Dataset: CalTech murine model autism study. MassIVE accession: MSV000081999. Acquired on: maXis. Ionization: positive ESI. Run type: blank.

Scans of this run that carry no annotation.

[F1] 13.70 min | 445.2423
strong (>30%): 445.2394
medium (5-30%): 443.3377 443.2971 400.2526 399.2361 395.2054 357.1899 305.9838 274.9704 161.9823

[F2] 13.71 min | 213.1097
strong (>30%): 213.1116 130.0855
medium (5-30%): 197.1031 167.0401 156.1003 144.0768 143.0716 131.0896
weak (<5%): 133.9325

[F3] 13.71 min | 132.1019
strong (>30%): 132.1032 86.0979
medium (5-30%): 121.9658 118.0271 116.9640 109.0117 106.0632 106.0172 98.0082 88.9995

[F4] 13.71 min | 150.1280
strong (>30%): 150.1256
medium (5-30%): 133.9274 91.0520

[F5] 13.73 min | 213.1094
strong (>30%): 213.1075
medium (5-30%): 204.9957 172.1982 95.0492

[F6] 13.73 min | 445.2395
strong (>30%): 445.2439
medium (5-30%): 443.3393 399.9492 399.2281 274.9534 163.0414 150.1309 107.9643
weak (<5%): 310.1437 135.0027

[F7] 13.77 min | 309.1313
strong (>30%): 309.1269
medium (5-30%): 307.1773 270.2880 252.7794 214.0831 207.1758 184.8911 139.1442 111.0048 80.9474

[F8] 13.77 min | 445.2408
strong (>30%): 445.2405
medium (5-30%): 443.4703 443.3380 443.2924 442.1344 379.0296 341.1948 249.1813 211.0929
weak (<5%): 221.0381

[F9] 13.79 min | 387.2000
strong (>30%): 387.1978 385.2585
medium (5-30%): 385.2929 283.2821 156.0836
weak (<5%): 339.8513 185.8889 185.0908 118.9702 80.9471

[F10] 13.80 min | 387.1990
strong (>30%): 387.1977
medium (5-30%): 385.2904 385.2519 341.1875 80.9511
weak (<5%): 384.9613 309.8293 215.0963 206.9153 141.0695

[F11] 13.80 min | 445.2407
strong (>30%): 445.2419
medium (5-30%): 443.3373 443.2924 443.2289 399.2533 399.2288 397.4529 364.9575 341.1959 295.6958

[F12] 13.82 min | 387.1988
strong (>30%): 387.2017 385.2528
medium (5-30%): 385.2936 385.2109 341.1916 339.3359 295.1759 207.9982 180.9225 82.9453

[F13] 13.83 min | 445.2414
strong (>30%): 445.2419
medium (5-30%): 443.3372 443.2911 399.2425 360.2052 248.2421 245.0701 240.9602 150.9845 80.9471

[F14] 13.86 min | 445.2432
strong (>30%): 445.2431
medium (5-30%): 443.3197 399.2425 399.1643 359.0891 332.8117 315.8486 216.9202 181.0346 80.9477

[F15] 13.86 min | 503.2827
strong (>30%): 503.2812
medium (5-30%): 501.3319 458.2894 457.2778 405.1422 331.0285 156.9875 117.9609
weak (<5%): 370.7824 207.0174

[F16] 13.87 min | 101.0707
strong (>30%): 101.0712
weak (<5%): 76.9314

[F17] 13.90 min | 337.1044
strong (>30%): 337.1078
medium (5-30%): 321.3192 296.1383 270.9761 226.9505 195.1354 191.8982 190.8757 153.0177 137.0184

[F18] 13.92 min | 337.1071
strong (>30%): 335.2214 335.1663 319.1813 296.8586 286.8459 275.1602 209.0057 179.1119 132.0164 123.1159

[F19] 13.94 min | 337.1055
strong (>30%): 337.1025
medium (5-30%): 335.2234 296.3363 275.0110 259.0217 255.8820 242.8533 221.1219 172.9872 80.9467

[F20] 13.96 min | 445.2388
strong (>30%): 445.2400
medium (5-30%): 443.3229 399.2345 189.0547 107.9637 80.9464
weak (<5%): 284.8125 216.9187 208.8917 133.0855

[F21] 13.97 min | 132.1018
strong (>30%): 132.1032 121.9693 111.0202 109.0189 97.0115 86.0950
medium (5-30%): 74.9364

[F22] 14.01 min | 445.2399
strong (>30%): 445.2392
medium (5-30%): 443.3452 443.2963 399.2268 242.8550 237.1064 233.0576 206.8945 183.0334 89.9944

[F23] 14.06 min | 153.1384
strong (>30%): 153.1364
medium (5-30%): 111.0207

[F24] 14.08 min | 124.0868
strong (>30%): 124.0863
weak (<5%): 84.0552

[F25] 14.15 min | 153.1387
strong (>30%): 153.1385
medium (5-30%): 135.9235

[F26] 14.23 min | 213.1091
strong (>30%): 213.1101 130.0847
medium (5-30%): 83.0835

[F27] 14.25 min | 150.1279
strong (>30%): 150.1291 82.9438
medium (5-30%): 136.0869 91.0532 80.9466

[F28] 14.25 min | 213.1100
strong (>30%): 213.1108 130.0870
medium (5-30%): 170.1916 133.9237 130.0457 108.0581
weak (<5%): 195.1765

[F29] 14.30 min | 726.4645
strong (>30%): 686.4398 685.4352
medium (5-30%): 687.4382

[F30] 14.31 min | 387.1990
strong (>30%): 387.1990 385.2526
medium (5-30%): 363.1733 345.2446 343.9314 341.1926 307.9376 216.9206 210.9029 80.9465

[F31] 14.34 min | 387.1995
strong (>30%): 387.1983 385.2584
medium (5-30%): 385.2913 208.9011
weak (<5%): 369.2577 341.1932 305.9810 204.8498 176.0645 107.0824

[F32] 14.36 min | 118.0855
strong (>30%): 118.0872 117.9834 116.9724
medium (5-30%): 117.9631

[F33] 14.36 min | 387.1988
strong (>30%): 387.1990 385.2599
medium (5-30%): 385.3148 385.2312 341.1971 339.8387 339.0535 216.9193 90.9754
weak (<5%): 218.9267

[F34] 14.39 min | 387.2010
strong (>30%): 387.1975 385.2576
medium (5-30%): 385.2138 341.1965 328.7818 317.2075 218.9215 184.8961 80.9492
weak (<5%): 153.0191

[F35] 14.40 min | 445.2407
strong (>30%): 445.2424
medium (5-30%): 443.3725 443.2958 399.2435 80.9480
weak (<5%): 249.0606 216.9197 198.0210 165.9245 140.9513

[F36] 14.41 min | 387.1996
strong (>30%): 385.2928 385.2569 342.1672 341.1925 216.9205 184.8929 169.0791 156.9933
medium (5-30%): 326.9760 90.9755

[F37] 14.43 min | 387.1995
strong (>30%): 387.2000 385.2490
medium (5-30%): 341.1939 304.9785 248.9965 229.7652 216.9225 90.9787 82.9453 80.9472

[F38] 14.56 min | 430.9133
strong (>30%): 226.9507
medium (5-30%): 429.2898 429.2676 428.3051 427.8926 294.9330 282.9868 260.9572 158.9651 90.9755

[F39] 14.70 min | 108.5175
strong (>30%): 98.0130
medium (5-30%): 106.0165 101.0170 100.0119 98.9504 97.0114 96.8825 95.9521 88.0039 87.0039

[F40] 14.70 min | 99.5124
strong (>30%): 97.0094
medium (5-30%): 98.0064 88.0042 87.0062
weak (<5%): 97.9288 96.0129 95.0114 92.9500 90.0810

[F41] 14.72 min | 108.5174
strong (>30%): 98.0128 96.0097 87.0037
medium (5-30%): 106.0135 105.0154 97.0107 86.0073
weak (<5%): 96.0972 88.0057 85.0049

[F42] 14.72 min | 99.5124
strong (>30%): 97.0099 96.0095 88.0043 87.0039
medium (5-30%): 98.0085 92.9468 90.9496 77.9987
weak (<5%): 83.0002

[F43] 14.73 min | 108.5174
strong (>30%): 96.0090 87.0041
medium (5-30%): 99.0127 98.0137 97.0118 90.9474 86.0063 77.9966
weak (<5%): 105.0093 83.9968

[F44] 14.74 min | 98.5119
strong (>30%): 97.0092 96.0088 87.0042
medium (5-30%): 96.1283 92.9482 90.9483 88.0074 78.9992

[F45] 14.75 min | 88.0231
strong (>30%): 86.0088 85.9638 79.0202 77.9983 74.9190

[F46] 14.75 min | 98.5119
strong (>30%): 96.0102 87.0037
medium (5-30%): 97.0087 90.9461 88.0221 88.0049 86.0081
weak (<5%): 96.0711

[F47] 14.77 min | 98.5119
strong (>30%): 97.0104 96.0086 87.0042
medium (5-30%): 95.0154 90.9465 88.0040 79.0165 77.9985
weak (<5%): 92.9502 90.9985

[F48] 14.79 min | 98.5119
strong (>30%): 96.0088 87.0041
medium (5-30%): 95.0116 90.9464 88.0038 77.9992
weak (<5%): 97.0097 86.9522 86.0058 76.9630

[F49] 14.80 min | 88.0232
strong (>30%): 86.0061 77.9985
medium (5-30%): 86.0576 77.0041

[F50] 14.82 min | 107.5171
strong (>30%): 98.0150 95.0127 86.0072
medium (5-30%): 99.0113 97.0112 93.0188 92.0172 90.9453 89.0087 87.0032

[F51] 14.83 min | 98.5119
strong (>30%): 96.0093 87.0038
medium (5-30%): 95.0101 90.9473 77.9981
weak (<5%): 86.0067

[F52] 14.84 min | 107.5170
strong (>30%): 98.0168 95.0121 88.9454 87.0040 86.0240 86.0064 85.9518
medium (5-30%): 104.0195 84.0145 77.9960

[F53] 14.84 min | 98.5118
strong (>30%): 96.0089 87.0039
medium (5-30%): 97.0106 95.0110 86.0064
weak (<5%): 90.9462 77.9999

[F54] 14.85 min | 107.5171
strong (>30%): 96.0102 95.0118 87.0038 86.0059
medium (5-30%): 103.9997 98.0157 91.8927 88.9518 79.0525 77.0008

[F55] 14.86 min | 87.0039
strong (>30%): 87.0031
medium (5-30%): 85.0064 84.0163 82.9954

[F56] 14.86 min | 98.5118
strong (>30%): 96.0093 87.0041
medium (5-30%): 95.0127 90.9469 86.0062
weak (<5%): 97.0112 88.0062 86.9802 77.9990

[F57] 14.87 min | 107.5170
strong (>30%): 96.0117 95.0116 87.0041 86.0065
medium (5-30%): 104.0146 95.0312 93.0196 89.9635 85.9449 77.0015

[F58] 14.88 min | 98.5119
strong (>30%): 96.0092 87.0037
medium (5-30%): 95.0122 90.9490 77.9979
weak (<5%): 97.0080 86.0084

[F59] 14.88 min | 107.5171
strong (>30%): 95.0121 86.0067
medium (5-30%): 98.9475 98.0133 96.0103 95.9960 93.0194 87.0023 76.9952 75.0100

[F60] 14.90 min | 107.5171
strong (>30%): 96.0102 87.0025 86.0063
medium (5-30%): 105.0267 98.9953 98.0165 95.0121

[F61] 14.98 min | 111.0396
strong (>30%): 96.0091 87.0039
medium (5-30%): 106.0144 99.9478 97.0105 90.9472 86.0067 78.0005
weak (<5%): 105.0133 98.0084

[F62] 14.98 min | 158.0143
strong (>30%): 153.9573 135.9462 128.9491 114.9711 90.9487
medium (5-30%): 151.9625 146.9616 141.9596 131.9723 117.9425

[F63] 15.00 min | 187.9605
strong (>30%): 181.9518 163.9409 153.9541 146.9640 135.9446
medium (5-30%): 136.9538 128.9516 118.9453 114.9717 105.9359

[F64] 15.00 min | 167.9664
strong (>30%): 102.9684 84.9589
medium (5-30%): 148.9863 148.0119 143.9974 142.9655 128.9526 120.9819 119.9613 86.9538

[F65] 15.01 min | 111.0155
strong (>30%): 96.0091 87.0041
medium (5-30%): 107.0135 106.0149 99.9492 97.0103 90.9474
weak (<5%): 105.0151 99.0136 98.0046
